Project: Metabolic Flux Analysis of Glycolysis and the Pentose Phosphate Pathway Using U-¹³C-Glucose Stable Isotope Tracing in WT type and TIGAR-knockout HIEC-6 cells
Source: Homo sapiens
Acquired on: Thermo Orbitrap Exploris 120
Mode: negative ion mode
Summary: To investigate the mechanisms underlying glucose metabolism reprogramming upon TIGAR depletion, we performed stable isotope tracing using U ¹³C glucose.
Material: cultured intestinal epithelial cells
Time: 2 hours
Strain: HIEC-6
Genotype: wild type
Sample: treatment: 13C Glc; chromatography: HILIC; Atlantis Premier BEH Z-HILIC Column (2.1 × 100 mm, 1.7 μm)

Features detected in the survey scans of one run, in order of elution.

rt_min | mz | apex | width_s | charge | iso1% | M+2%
2.17 | 161.936 | 4.7e5 | 18 | 1 | 16 | -
2.17 | 71.050 | 2.5e5 | 3 | - | - | -
2.17 | 73.029 | 2.1e5 | 23 | - | - | -
2.18 | 159.939 | 1.2e6 | 4 | - | - | -
2.18 | 348.986 | 2.0e5 | 6 | 1 | 21 | -
2.18 | 423.035 | 1.8e5 | 7 | - | - | -
2.18 | 158.939 | 1.8e6 | 15 | - | - | -
2.18 | 142.925 | 9.9e5 | 6 | - | - | -
2.18 | 85.004 | 3.8e5 | 19 | - | - | -
2.19 | 304.979 | 3.6e5 | 6 | - | - | -
2.19 | 165.075 | 8.9e5 | 2 | - | - | -
2.19 | 134.895 | 7.6e5 | 2 | - | - | -
2.20 | 165.837 | 2.2e5 | 3 | - | - | -
2.20 | 159.939 | 9.6e5 | 8 | - | - | -
2.21 | 170.833 | 5.6e5 | 2 | 1 | 5 | 47
2.21 | 117.929 | 5.5e5 | 3 | - | - | -
2.21 | 168.836 | 3.5e5 | 19 | - | - | -
2.21 | 163.840 | 2.1e5 | 3 | - | - | -
2.21 | 141.017 | 1.5e6 | 6 | - | - | -
2.21 | 201.026 | 4.7e5 | 12 | - | - | -
2.23 | 141.017 | 1.5e6 | 6 | - | - | -
2.23 | 217.003 | 9.4e5 | 58 | - | - | -
2.23 | 114.949 | 2.9e5 | 27 | - | - | -
2.24 | 168.989 | 2.9e5 | 10 | - | - | -
2.25 | 142.925 | 6.6e5 | 2 | - | - | -
2.25 | 317.148 | 5.6e5 | 3 | 1 | 17 | -
2.25 | 153.031 | 3.8e5 | 1 | - | - | -
2.25 | 188.046 | 2.8e5 | 1 | - | - | -
2.25 | 160.007 | 2.3e5 | 5 | - | - | -
2.25 | 100.934 | 3.2e5 | 1 | - | - | -
2.26 | 253.145 | 3.1e5 | 6 | - | - | -
2.26 | 412.105 | 3.0e5 | 4 | 1 | 16 | -
2.26 | 70.030 | 2.8e5 | 5 | - | - | -
2.26 | 364.282 | 2.4e5 | 2 | 1 | 19 | -
2.26 | 122.976 | 2.3e5 | 8 | - | - | -
2.26 | 267.091 | 1.9e5 | 2 | - | - | -
2.26 | 483.178 | 1.8e5 | 3 | 1 | 16 | -
2.26 | 115.921 | 3.3e5 | 1 | - | - | -
2.26 | 388.060 | 2.7e5 | 4 | - | - | -
2.26 | 298.130 | 2.7e5 | 14 | 1 | 14 | -
2.26 | 293.043 | 1.9e5 | 3 | - | - | -
2.26 | 243.062 | 1.5e6 | 3 | 1 | 12 | -
2.26 | 209.155 | 6.5e5 | 6 | 1 | 15 | -
2.26 | 153.031 | 5.4e5 | 2 | 1 | 8 | -
2.26 | 531.197 | 4.8e5 | 3 | 1 | 26 | -
2.26 | 236.105 | 2.0e5 | 5 | - | - | -
2.26 | 89.024 | 1.8e5 | 18 | - | - | -
2.27 | 215.065 | 6.6e5 | 5 | - | - | -
2.27 | 142.925 | 5.0e5 | 2 | - | - | -
2.27 | 379.118 | 3.3e5 | 4 | - | - | -
2.27 | 265.148 | 3.2e5 | 5 | 1 | 20 | -
2.27 | 246.028 | 7.3e5 | 5 | - | - | -
2.27 | 117.929 | 7.2e5 | 2 | - | - | -
2.27 | 317.102 | 6.5e5 | 3 | 1 | 16 | 41
2.27 | 100.934 | 6.3e5 | 3 | - | - | -
2.27 | 448.196 | 5.6e5 | 3 | - | - | -
2.27 | 306.049 | 4.9e5 | 6 | - | - | -
2.27 | 313.098 | 4.1e5 | 4 | 1 | 17 | -
2.27 | 222.982 | 3.7e5 | 4 | - | - | -
2.27 | 530.199 | 3.6e5 | 3 | - | - | -
2.27 | 146.966 | 3.3e5 | 7 | - | - | -
2.27 | 353.078 | 2.9e5 | 4 | - | - | -
2.27 | 299.138 | 2.7e5 | 3 | 1 | 20 | -
2.27 | 612.202 | 2.3e5 | 4 | - | - | -
2.27 | 308.045 | 2.0e5 | 5 | - | - | -
2.27 | 118.927 | 2.0e5 | 19 | - | - | -
2.27 | 336.110 | 2.0e5 | 3 | - | - | -
2.27 | 190.043 | 1.8e5 | 5 | - | - | -
2.28 | 449.194 | 1.5e6 | 3 | 1 | 15 | -
2.28 | 365.167 | 3.6e5 | 3 | 1 | 16 | -
2.28 | 248.024 | 3.3e5 | 4 | - | - | -
2.28 | 265.951 | 3.1e5 | 2 | - | - | -
2.28 | 247.026 | 2.7e5 | 5 | 1 | 13 | -
2.28 | 459.126 | 2.7e5 | 5 | - | - | -
2.28 | 263.954 | 2.5e5 | 3 | - | - | -
2.28 | 613.200 | 2.5e5 | 4 | 1 | 52 | -
2.28 | 249.136 | 2.4e5 | 3 | 1 | 20 | -
2.28 | 307.047 | 1.4e6 | 6 | 1 | 12 | -
2.28 | 377.123 | 1.0e6 | 4 | - | - | -
2.28 | 460.123 | 4.3e5 | 4 | - | - | -
2.28 | 293.175 | 3.3e5 | 5 | 1 | 21 | -
2.28 | 285.977 | 3.1e5 | 3 | - | - | -
2.28 | 201.071 | 2.5e5 | 5 | - | - | -
2.28 | 381.095 | 2.4e5 | 3 | - | - | -
2.28 | 262.952 | 2.3e5 | 3 | - | - | -
2.28 | 359.150 | 1.9e5 | 4 | 1 | 38 | -
2.29 | 117.929 | 7.1e5 | 2 | 1 | 11 | -
2.29 | 265.037 | 6.0e5 | 5 | - | - | -
2.29 | 188.046 | 5.2e5 | 4 | - | - | -
2.29 | 272.099 | 2.3e5 | 5 | - | - | -
2.29 | 202.038 | 2.2e5 | 4 | - | - | -
2.29 | 240.992 | 2.1e5 | 4 | - | - | -
2.29 | 202.079 | 6.8e5 | 5 | 1 | 18 | -
2.29 | 203.087 | 4.3e5 | 5 | - | - | -
2.29 | 114.934 | 3.5e5 | 6 | - | - | -
2.29 | 288.077 | 3.4e5 | 5 | - | - | -
2.29 | 447.170 | 2.1e5 | 4 | - | - | -
2.29 | 120.032 | 1.8e5 | 21 | - | - | -
2.30 | 130.089 | 6.2e5 | 1 | - | - | -
2.30 | 283.003 | 4.4e5 | 5 | - | - | -
2.30 | 542.126 | 2.0e5 | 5 | 1 | 39 | -
2.30 | 130.091 | 2.0e5 | 4 | - | - | -
2.31 | 142.925 | 5.9e5 | 1 | - | - | -
2.31 | 131.091 | 1.3e6 | 1 | - | - | -
2.32 | 134.895 | 1.0e6 | 2 | - | - | -
2.32 | 142.925 | 7.4e5 | 3 | - | - | -
2.33 | 159.939 | 8.3e5 | 1 | - | - | -
2.33 | 170.833 | 5.8e5 | 1 | - | - | -
2.35 | 163.840 | 3.0e5 | 4 | - | - | -
2.35 | 159.939 | 8.0e5 | 5 | - | - | -
2.38 | 141.017 | 1.7e6 | 10 | - | - | -
2.38 | 236.971 | 9.1e5 | 4 | - | - | -
2.38 | 170.833 | 6.9e5 | 1 | 1 | 6 | -
2.38 | 168.836 | 4.7e5 | 9 | - | - | -
2.38 | 165.837 | 3.5e5 | 1 | - | - | -
2.39 | 211.929 | 2.4e5 | 6 | - | - | -
2.39 | 117.929 | 4.4e5 | 2 | - | - | -
2.39 | 242.078 | 2.3e5 | 3 | 1 | 11 | -
2.40 | 166.018 | 3.3e5 | 1 | - | - | -
2.40 | 116.973 | 3.8e5 | 1 | - | - | -
2.41 | 170.833 | 7.0e5 | 3 | - | - | -
2.41 | 163.840 | 4.3e5 | 7 | - | - | -
2.41 | 165.837 | 4.2e5 | 4 | - | - | -
2.41 | 116.972 | 3.6e5 | 7 | - | - | -
2.42 | 214.016 | 2.3e5 | 5 | - | - | -
2.42 | 142.925 | 4.9e5 | 1 | - | - | -
2.43 | 132.012 | 6.0e5 | 3 | - | - | -
2.44 | 170.833 | 5.8e5 | 4 | - | - | -
2.44 | 260.883 | 3.4e5 | 7 | - | - | -
2.44 | 166.018 | 1.8e6 | 4 | 1 | 5 | 8
2.45 | 212.090 | 1.3e6 | 5 | 1 | 10 | -
2.45 | 307.047 | 1.0e6 | 6 | - | - | -
2.45 | 117.929 | 5.6e5 | 2 | - | - | -
2.45 | 380.046 | 5.1e5 | 3 | 1 | 19 | -
2.45 | 283.003 | 4.1e5 | 5 | - | - | -
2.45 | 247.026 | 3.1e5 | 5 | 1 | 11 | -
2.45 | 125.875 | 3.1e5 | 5 | - | - | -
2.45 | 226.904 | 2.5e5 | 5 | - | - | -
2.45 | 460.123 | 2.4e5 | 4 | - | - | -
2.45 | 262.880 | 2.2e5 | 8 | - | - | -
2.45 | 132.012 | 8.9e5 | 3 | 1 | 5 | 5
2.45 | 224.907 | 7.0e5 | 5 | - | - | -
2.45 | 157.037 | 4.9e5 | 1 | - | - | -
2.45 | 285.089 | 4.9e5 | 4 | 1 | 13 | 8
2.45 | 265.037 | 4.1e5 | 5 | 1 | 12 | -
2.45 | 188.046 | 2.8e5 | 5 | - | - | -
2.45 | 320.025 | 2.8e5 | 3 | 1 | 10 | -
2.45 | 248.024 | 2.1e5 | 4 | - | - | -
2.45 | 201.071 | 2.0e5 | 7 | - | - | -
2.46 | 354.076 | 1.5e6 | 3 | - | - | -
2.46 | 283.164 | 1.4e6 | 4 | 1 | 13 | -
2.46 | 239.070 | 9.4e5 | 4 | - | - | -
2.46 | 171.077 | 8.1e5 | 1 | 1 | 9 | -
2.46 | 449.194 | 6.8e5 | 3 | 1 | 20 | -
2.46 | 356.001 | 5.8e5 | 4 | - | - | -
2.46 | 377.123 | 4.9e5 | 4 | - | - | -
2.46 | 356.073 | 4.9e5 | 3 | - | - | -
2.46 | 222.982 | 3.2e5 | 4 | 1 | 8 | 35
2.46 | 285.977 | 2.6e5 | 4 | - | - | -
2.46 | 262.953 | 2.1e5 | 4 | - | - | -
2.46 | 353.078 | 2.0e5 | 4 | - | - | -
2.46 | 357.998 | 2.0e5 | 4 | - | - | -
2.46 | 379.118 | 2.0e5 | 3 | - | - | -
2.46 | 531.197 | 1.9e5 | 2 | - | - | -
2.46 | 100.934 | 6.3e5 | 3 | - | - | -
2.46 | 115.921 | 5.9e5 | 2 | - | - | -
2.46 | 246.028 | 5.3e5 | 5 | - | - | -
2.46 | 317.102 | 3.8e5 | 4 | 1 | 18 | 48
2.46 | 195.906 | 3.3e5 | 17 | - | - | -
2.46 | 451.118 | 3.3e5 | 4 | 1 | 19 | -
2.46 | 306.049 | 3.2e5 | 6 | - | - | -
2.46 | 253.145 | 2.6e5 | 5 | - | - | -
2.46 | 288.077 | 2.4e5 | 5 | - | - | -
2.46 | 265.148 | 2.3e5 | 6 | - | - | -
2.46 | 448.196 | 2.1e5 | 3 | - | - | -
2.46 | 310.113 | 1.7e5 | 3 | - | - | -
2.47 | 94.981 | 4.7e5 | 3 | - | - | -
2.47 | 85.004 | 3.3e5 | 14 | - | - | -
2.47 | 196.028 | 1.9e5 | 3 | - | - | -
2.47 | 157.037 | 1.0e6 | 2 | - | - | -
2.47 | 215.067 | 7.0e5 | 5 | 1 | 12 | -
2.47 | 344.051 | 3.0e5 | 3 | - | - | -
2.47 | 476.143 | 2.8e5 | 2 | 1 | 16 | -
2.47 | 168.989 | 2.6e5 | 8 | - | - | -
2.47 | 427.071 | 2.0e5 | 3 | - | - | -
2.47 | 522.189 | 1.9e5 | 3 | - | - | -
2.48 | 209.155 | 5.9e5 | 6 | - | - | -
2.48 | 114.031 | 2.8e5 | 2 | - | - | -
2.48 | 293.175 | 2.6e5 | 5 | - | - | -
2.48 | 97.004 | 2.5e5 | 2 | - | - | -
2.48 | 159.093 | 2.3e5 | 4 | - | - | -
2.48 | 390.097 | 2.1e5 | 3 | - | - | -
2.48 | 240.992 | 1.9e5 | 4 | - | - | -
2.48 | 134.895 | 1.3e6 | 2 | - | - | -
2.48 | 171.078 | 7.7e5 | 2 | - | - | -
2.48 | 117.929 | 7.0e5 | 6 | - | - | -
2.48 | 136.892 | 4.2e5 | 7 | - | - | -
2.48 | 356.159 | 3.3e5 | 3 | 1 | 18 | -
2.48 | 114.934 | 3.1e5 | 11 | - | - | -
2.48 | 164.072 | 2.3e5 | 8 | - | - | -
2.49 | 331.954 | 2.5e5 | 3 | - | - | -
2.49 | 261.041 | 2.4e5 | 3 | 1 | 14 | 30
2.49 | 249.055 | 2.4e5 | 8 | - | - | -
2.49 | 333.951 | 1.8e5 | 3 | - | - | -
2.49 | 134.895 | 1.3e6 | 1 | - | - | -
2.49 | 116.051 | 2.6e5 | 4 | - | - | -
2.50 | 225.065 | 3.6e5 | 4 | 1 | 12 | -
2.50 | 160.935 | 1.8e6 | 3 | - | - | -
2.50 | 285.085 | 3.8e5 | 4 | 1 | 18 | -
2.50 | 168.989 | 2.6e5 | 15 | - | - | -
2.51 | 160.935 | 1.9e6 | 1 | - | - | -
2.51 | 170.833 | 6.8e5 | 1 | - | - | -
2.51 | 159.939 | 6.6e5 | 2 | - | - | -
2.52 | 163.840 | 3.5e5 | 1 | - | - | -
2.52 | 170.833 | 7.2e5 | 2 | 1 | 6 | 51
2.53 | 165.837 | 3.5e5 | 1 | - | - | -
2.53 | 174.829 | 1.8e5 | 4 | - | - | -
2.53 | 168.836 | 5.0e5 | 4 | - | - | -
2.53 | 236.953 | 1.7e5 | 14 | - | - | -
2.54 | 170.833 | 7.7e5 | 1 | 1 | 6 | 48
2.54 | 136.892 | 4.0e5 | 2 | - | - | -
2.54 | 142.925 | 4.3e5 | 4 | - | - | -
2.54 | 304.979 | 2.8e5 | 4 | 1 | 15 | -
2.55 | 147.068 | 4.0e5 | 1 | - | - | -
2.55 | 256.059 | 3.0e5 | 3 | - | - | -
2.56 | 153.067 | 7.3e5 | 2 | - | - | -
2.56 | 100.934 | 6.6e5 | 1 | - | - | -
2.56 | 146.046 | 3.4e5 | 2 | 1 | 10 | -
2.57 | 251.097 | 1.6e6 | 2 | 1 | 12 | 5
2.57 | 281.108 | 1.4e6 | 2 | 1 | 15 | 5
2.57 | 263.097 | 9.5e5 | 2 | 1 | 14 | 5
2.57 | 233.087 | 8.3e5 | 2 | 1 | 13 | 5
2.57 | 217.109 | 6.1e5 | 2 | 1 | 11 | -
2.57 | 132.012 | 4.6e5 | 1 | - | - | -
2.57 | 102.020 | 2.3e5 | 2 | - | - | -
2.57 | 289.131 | 1.1e6 | 2 | 1 | 15 | -
2.57 | 147.068 | 5.3e5 | 1 | 1 | 8 | -
2.57 | 115.921 | 3.9e5 | 2 | - | - | -
2.58 | 153.067 | 7.7e5 | 2 | 1 | 7 | -
2.58 | 122.976 | 2.6e5 | 11 | - | - | -
2.59 | 255.110 | 1.5e6 | 2 | 1 | 11 | -
2.59 | 228.099 | 8.0e5 | 2 | 1 | 13 | -
2.59 | 209.024 | 2.3e5 | 3 | - | - | -
2.59 | 191.984 | 4.6e5 | 24 | - | - | -
2.59 | 159.939 | 4.7e5 | 3 | - | - | -
2.59 | 357.062 | 4.4e5 | 6 | 1 | 21 | -
2.59 | 116.035 | 3.7e5 | 2 | - | - | -
2.60 | 117.929 | 4.0e5 | 2 | - | - | -
2.60 | 311.030 | 3.8e5 | 4 | 1 | 12 | 34
2.60 | 165.837 | 2.3e5 | 1 | - | - | -
2.61 | 304.979 | 3.0e5 | 11 | - | - | -
2.61 | 141.017 | 1.8e6 | 1 | 1 | 6 | -
2.61 | 168.836 | 6.2e5 | 2 | - | - | -
2.61 | 159.939 | 4.7e5 | 5 | - | - | -
2.61 | 146.966 | 1.9e5 | 7 | - | - | -
2.62 | 172.830 | 5.0e5 | 12 | - | - | -
2.62 | 481.983 | 2.0e5 | 11 | - | - | -
2.62 | 238.913 | 3.0e5 | 11 | - | - | -
2.63 | 116.035 | 6.0e5 | 3 | 1 | 6 | -
2.63 | 142.925 | 3.9e5 | 5 | - | - | -
2.63 | 165.837 | 4.6e5 | 2 | - | - | -
2.63 | 174.829 | 2.1e5 | 11 | - | - | -
2.64 | 85.004 | 3.5e5 | 17 | - | - | -
2.64 | 168.836 | 6.1e5 | 2 | - | - | -
2.64 | 165.837 | 4.6e5 | 3 | - | - | -
2.64 | 211.929 | 3.1e5 | 16 | 1 | 6 | -
2.64 | 208.062 | 1.8e5 | 7 | - | - | -
2.65 | 170.833 | 9.8e5 | 10 | - | - | -
2.65 | 153.998 | 2.2e5 | 9 | - | - | -
2.65 | 317.977 | 2.1e5 | 16 | - | - | -
2.65 | 153.006 | 2.0e5 | 3 | 1 | 20 | -
2.65 | 236.971 | 1.1e6 | 23 | - | - | -
2.66 | 163.840 | 4.4e5 | 5 | - | - | -
2.66 | 282.084 | 4.3e5 | 3 | 1 | 12 | -
2.66 | 168.836 | 6.1e5 | 7 | - | - | -
2.66 | 116.972 | 3.5e5 | 3 | - | - | -
2.67 | 190.986 | 2.1e5 | 31 | - | - | -
2.69 | 156.078 | 2.2e5 | 3 | - | - | -
2.69 | 135.895 | 1.8e5 | 7 | - | - | -
2.70 | 230.047 | 7.5e5 | 4 | 1 | 9 | 5
2.70 | 319.077 | 2.9e5 | 3 | - | - | -
2.70 | 114.949 | 2.6e5 | 4 | - | - | -
2.70 | 263.985 | 2.2e5 | 5 | 1 | 10 | 44
2.70 | 324.006 | 2.1e5 | 4 | 1 | 10 | 50
2.70 | 194.906 | 1.8e6 | 12 | - | - | -
2.70 | 117.929 | 5.4e5 | 7 | - | - | -
2.70 | 159.939 | 4.9e5 | 5 | - | - | -
2.70 | 207.098 | 2.5e5 | 3 | - | - | -
2.70 | 215.023 | 2.0e5 | 3 | - | - | -
2.70 | 236.953 | 1.8e5 | 12 | - | - | -
2.71 | 148.044 | 1.4e6 | 3 | 1 | 7 | 5
2.71 | 276.915 | 6.7e5 | 3 | 1 | 4 | 70
2.71 | 325.004 | 4.5e5 | 5 | 1 | 12 | -
2.71 | 300.959 | 2.2e5 | 4 | - | - | -
2.71 | 206.002 | 2.7e5 | 4 | - | - | -
2.72 | 120.032 | 1.7e5 | 7 | - | - | -
2.73 | 141.017 | 1.8e6 | 2 | - | - | -
2.73 | 151.061 | 3.3e5 | 6 | 1 | 6 | -
2.73 | 165.837 | 3.2e5 | 3 | - | - | -
2.74 | 163.840 | 3.0e5 | 2 | - | - | -
2.75 | 160.936 | 1.1e6 | 2 | - | - | -
2.76 | 182.013 | 6.7e5 | 4 | 1 | 6 | 6
2.76 | 163.840 | 3.4e5 | 3 | - | - | -
2.76 | 78.919 | 2.0e5 | 2 | - | - | -
2.77 | 92.034 | 1.9e6 | 1 | - | - | -
2.77 | 165.837 | 3.7e5 | 3 | - | - | -
2.77 | 204.048 | 3.2e5 | 1 | - | - | -
2.77 | 80.917 | 3.2e5 | 1 | - | - | -
2.77 | 135.895 | 1.9e5 | 15 | - | - | -
2.77 | 103.040 | 1.8e5 | 3 | - | - | -
2.78 | 189.056 | 2.7e5 | 1 | - | - | -
2.78 | 170.833 | 5.3e5 | 2 | - | - | -
2.78 | 318.029 | 1.8e6 | 2 | 1 | 7 | 3
2.78 | 146.082 | 3.2e5 | 3 | 1 | 12 | -
2.78 | 316.121 | 2.4e5 | 2 | - | - | -
2.79 | 214.946 | 2.0e5 | 5 | - | - | -
2.79 | 216.781 | 4.9e5 | 4 | - | - | -
2.79 | 330.117 | 3.2e5 | 2 | 1 | 14 | -
2.80 | 204.048 | 7.5e5 | 5 | - | - | -
2.80 | 193.062 | 5.9e5 | 2 | - | - | -
2.80 | 212.786 | 4.3e5 | 4 | - | - | -
2.80 | 100.934 | 3.9e5 | 7 | - | - | -
2.80 | 71.014 | 3.4e5 | 4 | - | - | -
2.80 | 165.894 | 2.8e5 | 3 | - | - | -
2.80 | 201.071 | 2.3e5 | 5 | - | - | -
2.80 | 218.778 | 2.1e5 | 4 | - | - | -
2.80 | 189.056 | 1.5e6 | 2 | 1 | 3 | 13
2.80 | 202.079 | 7.5e5 | 5 | - | - | -
2.80 | 264.726 | 2.1e5 | 2 | - | - | -
2.80 | 181.842 | 2.1e5 | 3 | - | - | -
2.80 | 179.844 | 2.0e5 | 3 | - | - | -
2.80 | 120.032 | 1.8e5 | 11 | - | - | -
2.81 | 180.842 | 1.7e6 | 3 | - | - | -
2.81 | 178.844 | 1.6e6 | 3 | - | - | -
2.81 | 134.895 | 1.0e6 | 2 | - | - | -
2.81 | 214.783 | 6.2e5 | 4 | 1 | 9 | -
2.81 | 304.680 | 5.4e5 | 2 | - | - | -
2.81 | 302.683 | 4.3e5 | 2 | - | - | -
2.81 | 204.965 | 4.1e5 | 5 | 1 | 15 | 43
2.81 | 306.678 | 3.8e5 | 2 | - | - | -
2.81 | 256.735 | 3.8e5 | 2 | - | - | -
2.81 | 253.737 | 3.5e5 | 2 | - | - | -
2.81 | 207.790 | 3.1e5 | 3 | - | - | -
2.81 | 238.984 | 3.0e5 | 5 | - | - | -
2.81 | 255.735 | 2.2e5 | 2 | - | - | -
2.81 | 192.930 | 2.0e5 | 3 | - | - | -
2.81 | 251.739 | 1.8e5 | 2 | - | - | -
2.81 | 201.038 | 1.7e6 | 5 | - | - | -
2.81 | 260.730 | 1.0e6 | 2 | 1 | 6 | 59
2.81 | 258.733 | 8.6e5 | 3 | - | - | -
2.81 | 243.968 | 4.6e5 | 5 | - | - | -
2.81 | 209.787 | 3.7e5 | 3 | - | - | -
2.81 | 182.825 | 3.5e5 | 2 | - | - | -
2.81 | 173.963 | 3.1e5 | 5 | - | - | -
2.81 | 163.896 | 2.6e5 | 3 | - | - | -
2.81 | 190.933 | 2.2e5 | 3 | - | - | -
2.81 | 211.785 | 1.8e5 | 3 | - | - | -
2.81 | 308.676 | 1.8e5 | 2 | - | - | -
2.82 | 203.087 | 5.3e5 | 5 | - | - | -
2.82 | 115.021 | 4.6e5 | 5 | - | - | -
2.82 | 181.919 | 2.3e5 | 8 | - | - | -
2.82 | 237.986 | 2.0e5 | 4 | - | - | -
2.82 | 347.987 | 1.8e5 | 4 | - | - | -
2.82 | 192.066 | 1.7e5 | 3 | - | - | -
2.82 | 90.028 | 1.5e6 | 2 | - | - | -
2.82 | 87.009 | 3.1e5 | 4 | - | - | -
2.82 | 174.002 | 2.2e5 | 8 | - | - | -
2.82 | 246.978 | 1.8e5 | 5 | - | - | -
2.83 | 130.051 | 2.9e5 | 5 | - | - | -
2.83 | 91.029 | 2.9e5 | 5 | - | - | -
2.83 | 78.919 | 1.6e6 | 2 | - | - | -
2.83 | 146.983 | 2.8e5 | 8 | - | - | -
2.84 | 168.836 | 3.3e5 | 2 | - | - | -
2.84 | 205.963 | 6.5e5 | 9 | - | - | -
2.84 | 267.066 | 3.7e5 | 5 | 1 | 10 | -
2.84 | 171.947 | 3.5e5 | 6 | - | - | -
2.85 | 215.033 | 7.5e5 | 2 | - | - | -
2.85 | 171.027 | 4.3e5 | 6 | - | - | -
2.85 | 87.009 | 2.3e5 | 5 | - | - | -
2.85 | 170.833 | 6.2e5 | 2 | - | - | -
2.85 | 204.965 | 3.9e5 | 5 | - | - | -
2.85 | 160.936 | 2.4e5 | 1 | - | - | -
2.85 | 208.973 | 1.7e5 | 9 | - | - | -
2.86 | 280.084 | 2.2e5 | 5 | - | - | -
2.87 | 179.056 | 1.0e6 | 2 | - | - | -
2.87 | 172.830 | 3.6e5 | 16 | - | - | -
2.87 | 276.077 | 3.1e5 | 5 | - | - | -
2.87 | 277.074 | 1.1e6 | 5 | - | - | -
2.87 | 130.087 | 6.6e5 | 2 | - | - | -
2.87 | 171.947 | 3.5e5 | 3 | - | - | -
2.87 | 71.014 | 4.3e5 | 2 | - | - | -
2.88 | 304.978 | 2.0e5 | 12 | - | - | -
2.88 | 184.073 | 2.0e5 | 1 | - | - | -
2.89 | 124.991 | 3.0e5 | 3 | - | - | -
2.89 | 103.040 | 2.5e5 | 2 | - | - | -
2.90 | 71.014 | 5.7e5 | 2 | - | - | -
2.90 | 113.024 | 3.2e5 | 3 | - | - | -
2.90 | 73.029 | 2.8e5 | 2 | - | - | -
2.90 | 242.960 | 2.5e5 | 7 | - | - | -
2.90 | 157.062 | 2.2e5 | 6 | - | - | -
